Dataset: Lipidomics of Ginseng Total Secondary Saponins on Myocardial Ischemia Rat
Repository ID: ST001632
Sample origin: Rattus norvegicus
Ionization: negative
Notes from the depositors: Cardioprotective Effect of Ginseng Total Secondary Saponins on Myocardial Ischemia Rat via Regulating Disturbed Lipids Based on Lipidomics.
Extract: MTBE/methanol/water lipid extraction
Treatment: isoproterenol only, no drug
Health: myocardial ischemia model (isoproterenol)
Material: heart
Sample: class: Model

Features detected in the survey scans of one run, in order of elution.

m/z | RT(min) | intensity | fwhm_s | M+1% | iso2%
856.509 | 12.21 | 4.3e3 | 8 | - | -
740.492 | 12.22 | 1.5e4 | 6 | 31 | -
821.533 | 12.22 | 9.5e3 | 6 | - | -
897.549 | 12.22 | 4.3e3 | 10 | - | -
920.565 | 12.24 | 6.6e3 | 5 | - | -
886.647 | 12.24 | 5.2e3 | 5 | - | -
818.535 | 12.24 | 2.7e3 | 5 | - | -
886.593 | 12.26 | 9.6e3 | 6 | - | -
885.762 | 12.26 | 7.6e3 | 5 | - | -
885.791 | 12.26 | 6.1e3 | 4 | 82 | -
886.423 | 12.26 | 5.7e3 | 5 | - | -
885.802 | 12.26 | 5.1e3 | 4 | 98 | -
885.781 | 12.26 | 5.0e3 | 6 | - | -
885.811 | 12.26 | 4.7e3 | 7 | - | -
885.840 | 12.26 | 4.1e3 | 7 | 123 | -
885.194 | 12.26 | 3.9e3 | 4 | - | -
885.941 | 12.26 | 3.9e3 | 4 | 138 | -
413.271 | 12.26 | 3.2e3 | 7 | - | -
885.178 | 12.26 | 2.9e3 | 4 | - | -
834.650 | 12.26 | 2.7e3 | 7 | - | -
885.142 | 12.26 | 2.6e3 | 5 | - | -
721.501 | 12.27 | 9.3e3 | 4 | - | -
885.285 | 12.27 | 6.0e3 | 4 | 254 | -
885.880 | 12.27 | 5.6e3 | 5 | - | -
885.902 | 12.27 | 5.5e3 | 5 | 96 | -
885.771 | 12.27 | 5.2e3 | 7 | - | -
763.564 | 12.27 | 3.0e3 | 7 | - | -
413.786 | 12.29 | 1.1e4 | 4 | - | -
885.225 | 12.29 | 4.6e3 | 4 | 164 | -
827.532 | 12.31 | 1.2e4 | 7 | - | -
816.531 | 12.31 | 8.9e3 | 6 | - | -
827.664 | 12.31 | 5.7e3 | 5 | - | -
826.290 | 12.31 | 4.7e3 | 5 | - | -
763.538 | 12.31 | 3.2e3 | 7 | - | -
749.581 | 12.32 | 1.4e4 | 6 | - | -
430.774 | 12.32 | 1.3e4 | 8 | 42 | -
856.510 | 12.32 | 5.7e3 | 4 | - | -
826.892 | 12.32 | 5.1e3 | 9 | - | -
815.504 | 12.32 | 3.5e3 | 8 | - | -
802.346 | 12.34 | 3.4e3 | 6 | 155 | -
